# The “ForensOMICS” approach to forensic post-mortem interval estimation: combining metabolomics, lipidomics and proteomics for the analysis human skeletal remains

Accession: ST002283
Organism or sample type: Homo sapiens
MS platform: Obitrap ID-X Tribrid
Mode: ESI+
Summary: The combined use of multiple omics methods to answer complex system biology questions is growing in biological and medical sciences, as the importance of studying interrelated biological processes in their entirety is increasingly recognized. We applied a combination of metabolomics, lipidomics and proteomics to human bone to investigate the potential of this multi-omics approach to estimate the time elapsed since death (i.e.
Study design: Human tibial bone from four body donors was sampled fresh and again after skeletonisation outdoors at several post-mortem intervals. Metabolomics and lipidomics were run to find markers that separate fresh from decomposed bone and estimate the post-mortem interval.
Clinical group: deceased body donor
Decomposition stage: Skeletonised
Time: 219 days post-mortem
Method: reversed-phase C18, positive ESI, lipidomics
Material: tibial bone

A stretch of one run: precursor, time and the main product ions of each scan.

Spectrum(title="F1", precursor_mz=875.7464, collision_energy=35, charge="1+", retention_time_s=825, peaks={137.0957: 2, 163.1115: 2, 165.0907: 100, 205.1219: 4, 429.3720: 47, 447.3825: 16})

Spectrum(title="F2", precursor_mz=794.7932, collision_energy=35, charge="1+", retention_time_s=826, peaks={97.1008: 3, 102.9020: 2, 173.0728: 3, 187.2230: 3, 203.9490: 3, 204.0369: 3, 234.7752: 3, 243.0221: 3, 253.0917: 4, 345.8511: 4, 521.4928: 6, 535.5084: 6, 537.5234: 9, 549.5234: 100, 788.9095: 4})

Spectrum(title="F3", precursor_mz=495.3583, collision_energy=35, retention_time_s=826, peaks={80.9474: 33, 89.0594: 100, 133.0854: 46, 155.8507: 27, 234.9087: 30, 243.7371: 29, 253.1868: 31, 269.8121: 29, 286.8526: 31, 326.0920: 29})

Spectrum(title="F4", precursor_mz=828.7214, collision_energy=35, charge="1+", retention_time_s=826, peaks={95.0854: 2, 103.8818: 2, 107.0853: 2, 109.1008: 3, 126.1526: 2, 129.8316: 2, 145.1208: 2, 147.1169: 5, 165.0907: 3, 165.8644: 3, 200.8877: 3, 225.2635: 3, 386.3783: 100, 386.4070: 5, 387.3817: 87, 443.3517: 22, 444.3552: 22})

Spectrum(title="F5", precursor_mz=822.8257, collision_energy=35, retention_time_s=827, peaks={89.0594: 78, 108.9066: 30, 133.0855: 93, 177.1116: 100, 313.3078: 59, 321.3611: 60, 326.6881: 53, 370.3208: 43, 443.1383: 46, 445.0321: 48})

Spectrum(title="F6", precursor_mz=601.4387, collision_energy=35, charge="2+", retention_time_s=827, peaks={121.3670: 9, 133.0856: 55, 134.0887: 10, 153.0727: 8, 160.1879: 11, 173.4554: 63, 173.4649: 100, 177.1116: 23, 177.7290: 9, 212.1868: 10, 221.1387: 12, 238.6382: 11, 258.3578: 11, 259.8271: 9, 263.9377: 10, 327.7752: 12, 339.1519: 12, 416.2554: 17, 417.2599: 23, 594.4361: 11, 920.7409: 13})

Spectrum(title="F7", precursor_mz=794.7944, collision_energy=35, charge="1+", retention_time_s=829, peaks={264.1856: 2, 521.4912: 5, 523.5057: 3, 537.5241: 5, 549.5234: 100, 563.5449: 3})

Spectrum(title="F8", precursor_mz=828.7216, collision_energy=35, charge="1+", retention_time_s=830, peaks={161.1317: 2, 369.3517: 2, 386.3778: 100, 443.3511: 21, 828.7201: 88})

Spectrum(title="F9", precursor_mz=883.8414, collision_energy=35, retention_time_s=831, peaks={95.0853: 14, 114.9447: 7, 132.0591: 9, 143.0652: 11, 270.1859: 11, 286.3445: 11, 580.5373: 45, 581.5401: 94, 582.5429: 100, 608.5674: 22, 609.5720: 48, 610.5747: 28, 883.8398: 35})

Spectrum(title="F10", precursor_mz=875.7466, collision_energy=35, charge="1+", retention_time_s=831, peaks={137.0958: 3, 149.0958: 2, 163.1114: 3, 165.0907: 100, 177.0905: 3, 191.1063: 3, 205.1219: 5, 429.3721: 61, 447.3826: 2})

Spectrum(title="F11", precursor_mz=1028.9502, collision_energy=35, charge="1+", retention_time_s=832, peaks={107.0851: 93, 107.8931: 25, 109.1008: 89, 119.0849: 35, 121.1008: 100, 123.1165: 83, 135.1165: 63, 147.1167: 35, 149.1318: 45, 150.0266: 36, 152.8520: 32, 161.1319: 56, 163.1477: 51, 197.1443: 41, 203.1783: 48, 538.6492: 48, 836.5217: 46})

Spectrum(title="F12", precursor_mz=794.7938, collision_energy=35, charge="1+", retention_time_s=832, peaks={129.9391: 5, 157.1815: 5, 184.1035: 5, 223.1089: 6, 279.1030: 6, 523.5066: 10, 535.5060: 16, 537.5250: 18, 549.5237: 100, 690.8299: 7})

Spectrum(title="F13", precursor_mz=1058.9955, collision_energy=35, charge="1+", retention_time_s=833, peaks={107.0853: 69, 109.1008: 100, 121.1006: 84, 123.1165: 44, 135.1164: 41, 149.1320: 67, 157.9035: 36, 161.1321: 53, 163.1478: 82, 175.8220: 44, 190.8378: 48, 198.0986: 49, 235.0636: 49, 265.2291: 51, 399.8594: 52, 420.6740: 53, 424.0667: 49, 432.8775: 54, 869.9623: 58, 895.2114: 63, 909.5297: 56})

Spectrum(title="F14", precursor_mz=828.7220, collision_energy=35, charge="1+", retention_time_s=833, peaks={386.3781: 100, 386.4078: 2, 443.3517: 25, 556.1705: 2, 828.7205: 91})

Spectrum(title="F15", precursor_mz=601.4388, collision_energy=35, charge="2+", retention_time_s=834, peaks={112.4190: 6, 115.7821: 6, 131.5535: 7, 133.0856: 33, 134.2723: 7, 135.1577: 7, 138.5747: 7, 138.7200: 8, 154.9517: 9, 157.2367: 8, 173.4624: 100, 177.1120: 20, 194.9788: 9, 195.1989: 8, 202.9284: 9, 216.5177: 9, 221.1377: 10, 229.4372: 9, 242.9016: 10, 300.6509: 9, 307.7681: 11, 312.7018: 9, 376.4519: 9, 391.4229: 11, 410.1284: 10, 416.2551: 9, 470.7119: 9, 603.5441: 10, 734.5235: 10})

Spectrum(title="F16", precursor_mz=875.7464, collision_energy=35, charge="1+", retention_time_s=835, peaks={137.0958: 2, 163.1114: 4, 165.0907: 100, 177.0907: 2, 205.1219: 4, 429.3720: 63, 447.3821: 3})

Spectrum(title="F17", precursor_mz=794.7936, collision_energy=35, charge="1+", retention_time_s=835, peaks={89.9858: 8, 94.0695: 7, 127.9626: 11, 175.9949: 14, 181.0093: 15, 219.0746: 14, 223.1011: 14, 344.0669: 18, 364.6858: 16, 417.8491: 16, 443.2484: 17, 473.9865: 17, 523.5070: 38, 535.5079: 32, 537.5239: 70, 549.5233: 100, 559.0219: 17, 653.4291: 20})

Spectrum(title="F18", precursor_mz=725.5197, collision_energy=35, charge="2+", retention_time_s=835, peaks={128.2664: 5, 133.0855: 20, 146.8884: 6, 149.4760: 5, 172.1926: 6, 173.4582: 100, 173.4676: 16, 177.1118: 8, 198.1850: 6, 221.1378: 7, 271.0052: 7, 337.4683: 8, 421.1343: 7, 445.4098: 7, 609.6922: 7, 614.2887: 9, 847.8814: 8, 1146.4458: 8})

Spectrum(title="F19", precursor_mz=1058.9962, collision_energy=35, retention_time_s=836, peaks={109.1011: 79, 135.1163: 66, 136.1255: 64, 144.8368: 52, 147.9912: 64, 149.1319: 100, 173.0582: 66, 191.1799: 73, 192.1322: 82, 204.0053: 66, 366.1103: 74, 443.7202: 95})

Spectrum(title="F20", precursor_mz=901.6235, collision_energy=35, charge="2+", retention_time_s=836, peaks={147.3322: 9, 147.3411: 17, 147.3500: 21, 147.3606: 35, 147.3703: 14, 147.3789: 12, 147.3888: 8, 148.9995: 8, 162.2533: 10, 166.2574: 9, 167.0536: 10, 170.0271: 9, 173.4617: 83, 177.6128: 9, 190.2661: 10, 297.3577: 11, 425.2928: 11, 481.8215: 11, 576.8990: 11, 603.5327: 100, 631.5634: 29, 749.7575: 14, 1180.5232: 13, 1187.7107: 17, 1455.5544: 14, 1639.6836: 14, 1790.1637: 13})

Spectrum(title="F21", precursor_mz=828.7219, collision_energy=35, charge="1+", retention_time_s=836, peaks={118.1464: 9, 209.2038: 12, 259.0276: 16, 386.3785: 100, 443.3531: 22, 551.7930: 13, 677.1376: 16, 800.9797: 13, 828.7200: 100})

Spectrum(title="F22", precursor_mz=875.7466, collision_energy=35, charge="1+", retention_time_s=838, peaks={137.0957: 2, 163.1116: 2, 165.0907: 100, 177.0907: 2, 191.1064: 2, 205.1219: 5, 219.1377: 2, 429.3721: 60, 447.3823: 3})

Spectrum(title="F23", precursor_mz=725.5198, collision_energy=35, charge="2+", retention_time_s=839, peaks={125.7062: 8, 133.0855: 32, 134.0886: 9, 135.2555: 8, 155.6002: 9, 173.4570: 100, 173.4662: 49, 200.0336: 10, 206.3162: 10, 221.1378: 10, 243.9415: 12, 357.1416: 14, 898.8921: 13, 965.9002: 12})

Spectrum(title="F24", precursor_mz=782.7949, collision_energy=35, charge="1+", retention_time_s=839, peaks={85.1011: 3, 95.0849: 2, 115.1330: 4, 120.1577: 3, 173.0134: 5, 203.1623: 4, 235.8004: 5, 405.8273: 5, 476.0634: 5, 509.4541: 9, 509.4937: 11, 523.5093: 13, 537.5234: 100, 562.9485: 5})

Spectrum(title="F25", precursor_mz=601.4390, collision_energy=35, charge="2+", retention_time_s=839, peaks={110.0314: 3, 120.2199: 4, 128.1206: 3, 133.0854: 22, 173.4607: 100, 177.1116: 7, 191.3750: 4, 285.6906: 4, 354.6578: 6, 369.0618: 6, 417.2601: 10, 486.7179: 6, 633.5657: 5, 721.5211: 6, 802.0656: 5, 1056.9579: 5, 1189.9241: 5})

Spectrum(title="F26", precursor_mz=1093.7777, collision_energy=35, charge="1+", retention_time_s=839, peaks={104.0320: 2, 104.8723: 2, 127.1434: 2, 141.8338: 2, 167.0520: 13, 195.0468: 3, 367.1017: 3, 501.5495: 4, 998.7936: 4, 1066.5491: 4, 1093.7781: 100})

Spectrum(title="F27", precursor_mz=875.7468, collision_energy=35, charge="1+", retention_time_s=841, peaks={163.1114: 3, 165.0907: 100, 205.1221: 5, 429.3723: 44})

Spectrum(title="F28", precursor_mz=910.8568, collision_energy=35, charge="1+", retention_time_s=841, peaks={95.0853: 3, 99.9470: 3, 122.0731: 4, 151.0749: 5, 162.9818: 4, 165.0906: 18, 166.0945: 6, 189.0905: 5, 324.2047: 6, 581.5275: 10, 582.5318: 22, 637.5910: 27, 638.5944: 77, 665.6219: 27, 666.6259: 100, 721.6831: 11, 722.6877: 62, 734.9287: 6, 876.8605: 9, 902.9544: 6})

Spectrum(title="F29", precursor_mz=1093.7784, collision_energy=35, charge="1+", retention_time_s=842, peaks={147.1865: 80, 161.0319: 82, 167.0520: 100, 201.8441: 75, 270.8928: 81, 350.9686: 79, 430.9726: 91})

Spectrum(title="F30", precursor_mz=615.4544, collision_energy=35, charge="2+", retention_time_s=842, peaks={121.8736: 9, 127.1630: 10, 133.0855: 35, 134.0884: 11, 136.3625: 10, 147.3357: 16, 147.3443: 21, 147.3545: 40, 147.3638: 40, 147.3744: 23, 147.3839: 17, 165.4722: 13, 173.4627: 100, 177.1115: 16, 192.5559: 13, 194.2229: 15, 200.3132: 14, 211.5651: 16, 213.8470: 14, 275.1877: 16, 294.5987: 17, 323.8002: 16, 349.0739: 17, 512.0045: 17, 578.6161: 16, 617.4081: 53, 617.5794: 60, 713.0482: 19, 722.7006: 17, 1033.3291: 16, 1112.9148: 16})

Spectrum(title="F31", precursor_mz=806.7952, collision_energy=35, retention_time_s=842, peaks={88.8627: 52, 95.0850: 52, 113.0077: 73, 122.8673: 60, 128.1072: 65, 161.1259: 70, 183.9705: 85, 328.0002: 89, 353.9613: 100, 443.0887: 98, 636.7291: 92, 679.3343: 92})

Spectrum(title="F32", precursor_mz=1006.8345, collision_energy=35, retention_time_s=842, peaks={107.0852: 48, 109.1009: 46, 112.0113: 34, 121.1007: 77, 123.1164: 57, 123.8580: 38, 135.1166: 64, 157.8744: 50, 177.1640: 47, 187.0746: 100, 194.2013: 58, 204.9455: 47, 355.3646: 48, 609.8645: 54, 676.8490: 57, 711.8931: 55, 735.6680: 69, 931.4455: 57, 936.9717: 54})

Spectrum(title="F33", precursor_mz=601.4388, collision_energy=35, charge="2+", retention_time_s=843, peaks={117.7540: 9, 124.7442: 8, 133.0855: 54, 133.8281: 10, 134.0892: 9, 152.1375: 9, 155.6252: 9, 173.4634: 100, 177.1122: 19, 178.1150: 11, 179.2264: 11, 184.3291: 10, 198.4959: 11, 236.8550: 12, 256.0251: 12, 284.3444: 13, 314.5172: 12, 416.2554: 17, 417.2582: 20, 482.6359: 14, 712.0978: 13, 1129.8784: 16, 1180.7457: 13})

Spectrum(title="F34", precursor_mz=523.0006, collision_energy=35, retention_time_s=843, peaks={89.0596: 100, 90.8861: 50, 133.0854: 53, 186.8795: 55, 189.0182: 55, 311.2934: 77, 359.9027: 54, 372.9825: 52, 391.3519: 55, 439.5161: 56, 463.4463: 50})

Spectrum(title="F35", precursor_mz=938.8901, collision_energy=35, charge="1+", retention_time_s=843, peaks={101.9607: 31, 190.8563: 61, 198.9049: 54, 228.9065: 57, 252.0423: 63, 254.7120: 58, 285.1982: 53, 302.0036: 55, 305.7787: 74, 361.7867: 58, 368.2221: 63, 433.2636: 70, 540.1617: 73, 606.6010: 67, 617.0206: 97, 938.8973: 100})

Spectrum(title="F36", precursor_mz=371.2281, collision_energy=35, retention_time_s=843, peaks={71.0854: 30, 101.0594: 93, 111.0438: 66, 129.0543: 100, 147.0646: 80, 172.1741: 25, 193.2388: 25, 212.9837: 28, 268.2631: 63, 311.2079: 26, 316.1563: 29})

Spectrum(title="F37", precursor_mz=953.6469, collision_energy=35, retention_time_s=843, peaks={96.0905: 47, 102.0175: 40, 104.9398: 39, 133.9701: 58, 141.8502: 67, 156.2041: 67, 226.2202: 89, 234.9554: 85, 237.7612: 79, 252.2350: 73, 353.2086: 83, 658.4456: 90, 694.5854: 100})

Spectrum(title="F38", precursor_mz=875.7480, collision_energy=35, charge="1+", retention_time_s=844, peaks={165.0907: 100, 177.0904: 3, 191.1068: 2, 205.1224: 3, 312.0823: 2, 341.1506: 2, 429.3731: 47, 447.3841: 3, 505.0265: 2})

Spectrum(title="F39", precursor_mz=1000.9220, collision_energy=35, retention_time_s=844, peaks={114.9809: 63, 123.0449: 59, 134.9697: 70, 170.2060: 84, 211.1941: 88, 230.7884: 90, 255.8648: 87, 385.3628: 100, 404.8755: 93, 574.4770: 91, 746.5087: 95})

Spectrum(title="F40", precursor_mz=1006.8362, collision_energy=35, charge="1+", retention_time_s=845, peaks={103.0300: 45, 109.1010: 45, 115.0228: 44, 131.0996: 56, 133.0859: 100, 165.2016: 64, 172.8091: 59, 175.9761: 75, 211.1321: 65, 294.8434: 80, 465.4397: 77, 475.3890: 84, 578.9891: 82, 794.1937: 77, 833.7798: 76})
